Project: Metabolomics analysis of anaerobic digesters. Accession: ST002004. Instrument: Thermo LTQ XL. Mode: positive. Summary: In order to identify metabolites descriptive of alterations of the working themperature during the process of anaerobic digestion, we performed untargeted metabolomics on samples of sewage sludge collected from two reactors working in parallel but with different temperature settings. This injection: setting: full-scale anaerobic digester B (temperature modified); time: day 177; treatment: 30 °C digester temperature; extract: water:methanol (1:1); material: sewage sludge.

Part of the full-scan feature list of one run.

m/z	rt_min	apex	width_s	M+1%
246.144	9.50	1.2e4	21	-
217.004	9.50	1.2e4	5	-
289.032	9.50	8.7e3	13	-
193.141	9.50	7.9e3	7	-
317.218	9.51	8.4e3	12	-
286.183	9.51	7.5e3	7	-
219.017	9.53	6.5e4	45	-
324.992	9.53	1.6e4	15	-
316.986	9.53	1.4e4	19	-
124.086	9.53	1.2e4	22	-
338.967	9.53	1.2e4	35	-
320.181	9.53	9.4e3	15	-
69.044	9.53	8.9e3	25	-
498.364	9.53	7.6e3	12	-
287.036	9.54	8.2e4	14	-
196.952	9.54	7.7e4	57	-
278.955	9.54	1.9e4	44	-
164.102	9.54	1.7e4	11	-
256.964	9.54	1.5e4	23	-
105.042	9.54	1.3e4	18	-
59.066	9.54	1.1e4	10	-
136.940	9.56	2.0e5	42	-
81.987	9.56	4.2e4	27	-
325.072	9.57	5.0e4	13	-
309.098	9.57	2.0e4	9	-
268.097	9.59	3.7e4	7	-
364.285	9.59	1.8e4	10	-
219.134	9.60	8.3e4	19	-
158.012	9.60	3.0e4	22	-
288.116	9.60	1.8e4	10	-
104.107	9.60	1.2e4	49	-
158.985	9.60	1.1e4	13	-
274.176	9.62	2.1e4	13	-
430.301	9.62	1.9e4	13	-
382.028	9.62	1.1e4	19	-
431.304	9.62	1.1e4	6	-
305.087	9.62	1.0e4	19	-
263.178	9.62	9.8e3	8	-
378.321	9.62	8.9e3	14	-
289.112	9.63	1.3e4	14	-
324.061	9.63	9.6e3	6	-
290.171	9.65	1.3e4	22	-
165.109	9.66	1.4e5	15	-
325.072	9.66	6.3e4	9	-
286.107	9.66	3.2e4	27	-
145.108	9.66	2.6e4	7	-
502.372	9.66	1.1e4	19	-
410.205	9.66	1.1e4	13	-
214.083	9.66	9.3e3	30	-
254.157	9.66	7.9e3	7	-
182.031	9.66	7.7e3	7	-
200.027	9.66	7.6e3	8	-
203.139	9.68	1.6e5	11	-
164.106	9.68	3.5e4	10	-
286.105	9.68	2.6e4	7	-
138.938	9.68	2.5e4	19	-
288.117	9.68	2.3e4	15	-
222.152	9.68	1.4e4	21	-
286.130	9.68	1.4e4	12	-
220.075	9.68	1.0e4	22	-
74.096	9.69	1.4e5	25	-
114.091	9.69	1.2e4	20	-
60.044	9.71	3.4e5	6	-
201.026	9.71	3.8e4	46	-
384.082	9.71	3.0e4	37	-
419.276	9.71	1.2e4	20	-
164.140	9.71	1.2e4	22	-
164.079	9.71	1.1e4	26	-
315.031	9.71	1.0e4	20	-
372.347	9.71	9.6e3	5	-
164.106	9.72	3.6e4	9	-
269.098	9.72	1.2e4	9	-
260.044	9.75	1.7e4	42	-
307.043	9.75	1.0e4	18	-
204.016	9.75	1.0e4	47	-
98.975	9.76	1.2e4	17	-
463.303	9.76	1.1e4	26	-
221.095	9.76	9.8e3	12	-
286.122	9.78	2.7e4	13	-
118.086	9.79	3.7e5	8	-
332.058	9.79	3.4e5	17	7
146.094	9.79	2.2e4	12	-
309.098	9.79	2.2e4	19	-
299.036	9.79	1.6e4	12	-
370.014	9.81	3.3e4	15	-
304.186	9.81	1.6e4	23	-
306.264	9.81	8.4e3	18	-
262.981	9.81	8.1e3	7	-
165.116	9.81	8.0e3	7	-
130.159	9.82	1.1e5	47	8
325.073	9.82	7.9e4	13	-
260.160	9.82	4.4e4	19	-
316.063	9.82	3.9e4	13	-
343.003	9.82	3.1e4	11	-
310.091	9.82	1.8e4	15	-
286.100	9.82	1.7e4	34	-
72.080	9.82	1.2e4	14	-
81.044	9.82	8.3e3	18	-
322.073	9.84	6.4e4	19	-
189.123	9.84	6.0e4	13	-
164.107	9.84	5.8e4	10	-
288.117	9.84	2.9e4	14	-
398.002	9.84	1.4e4	43	-
324.061	9.84	1.1e4	8	-
151.096	9.84	8.8e3	18	-
262.026	9.84	7.5e3	10	-
60.044	9.85	3.2e5	22	-
88.075	9.85	1.3e5	74	-
349.084	9.85	3.8e4	16	-
205.118	9.85	2.5e4	6	-
479.276	9.85	2.0e4	46	-
354.040	9.85	2.0e4	17	-
146.095	9.85	1.1e4	8	-
266.157	9.85	1.1e4	12	-
254.157	9.85	1.0e4	8	-
308.095	9.87	3.0e5	35	-
305.047	9.87	1.1e5	19	11
199.180	9.87	9.6e3	18	-
112.896	9.87	8.9e3	11	-
164.107	9.88	8.4e4	4	-
158.996	9.88	6.9e4	59	-
326.065	9.88	5.0e4	14	13
218.033	9.88	3.7e4	59	-
324.076	9.88	1.3e4	17	-
183.047	9.88	1.2e4	10	-
314.047	9.88	8.3e3	7	-
192.141	9.90	7.7e4	61	-
268.098	9.90	1.7e4	6	-
114.091	9.90	1.7e4	11	-
164.119	9.90	1.2e4	16	-
79.990	9.90	1.0e4	4	-
224.070	9.91	5.4e4	14	-
247.057	9.91	3.1e4	8	-
212.086	9.91	2.1e4	37	-
156.042	9.91	1.3e4	6	-
105.042	9.91	1.3e4	19	-
620.399	9.91	1.2e4	6	-
77.071	9.91	8.0e3	13	-
326.068	9.93	5.3e4	25	-
178.125	9.93	3.9e4	28	-
246.144	9.93	3.2e4	7	-
197.059	9.93	3.2e4	12	-
609.175	9.93	1.9e4	23	-
593.201	9.93	1.3e4	27	-
263.178	9.94	9.4e4	4	-
281.189	9.94	6.8e4	4	-
378.979	9.94	1.2e4	4	-
162.112	9.94	1.2e4	9	-
165.113	9.96	3.8e5	13	3
165.109	9.96	2.6e5	9	4
449.216	9.96	7.5e4	4	-
286.106	9.96	3.5e4	25	-
104.107	9.96	1.1e4	4	-
598.417	9.96	8.4e3	7	-
330.151	9.97	2.9e4	6	-
222.112	9.97	2.2e4	6	-
326.053	9.97	8.9e3	6	-
343.018	9.99	2.0e4	7	-
144.101	9.99	1.8e4	6	-
146.099	9.99	1.4e4	6	-
207.159	9.99	7.7e3	7	-
304.063	10.00	3.2e4	5	-
502.372	10.00	2.6e4	25	-
382.041	10.00	1.3e4	9	-
285.973	10.00	8.7e3	14	-
303.048	10.02	3.8e4	21	-
303.034	10.02	2.0e4	17	-
320.115	10.03	1.6e4	8	-
303.076	10.05	2.0e5	15	11
631.667	10.05	1.6e4	8	-
631.171	10.06	9.9e3	6	-
605.127	10.08	3.6e5	11	17
115.086	10.08	1.4e4	19	-
321.090	10.09	3.8e4	18	-
630.668	10.09	2.7e4	8	-
307.059	10.09	2.2e4	11	-
625.154	10.09	2.1e4	5	-
613.640	10.09	2.1e4	13	-
622.655	10.09	1.7e4	11	-
301.847	10.09	8.8e3	9	-
303.060	10.11	2.0e5	14	31
268.103	10.11	7.6e4	34	16
303.040	10.11	3.4e4	13	-
82.096	10.11	1.3e4	7	-
194.575	10.11	1.1e4	22	-
324.086	10.11	1.1e4	24	-
158.985	10.11	9.0e3	13	-
303.073	10.12	1.7e5	13	-
320.101	10.12	8.5e4	12	-
165.109	10.12	7.9e4	4	-
303.058	10.14	1.3e5	12	-
624.150	10.14	7.7e4	12	-
320.083	10.14	5.7e4	11	-
303.091	10.14	4.1e4	16	-
303.143	10.14	2.3e4	13	-
302.991	10.14	2.2e4	24	-
320.121	10.14	2.1e4	14	-
362.105	10.14	1.6e4	12	-
322.102	10.14	1.5e4	9	-
320.177	10.14	1.2e4	11	-
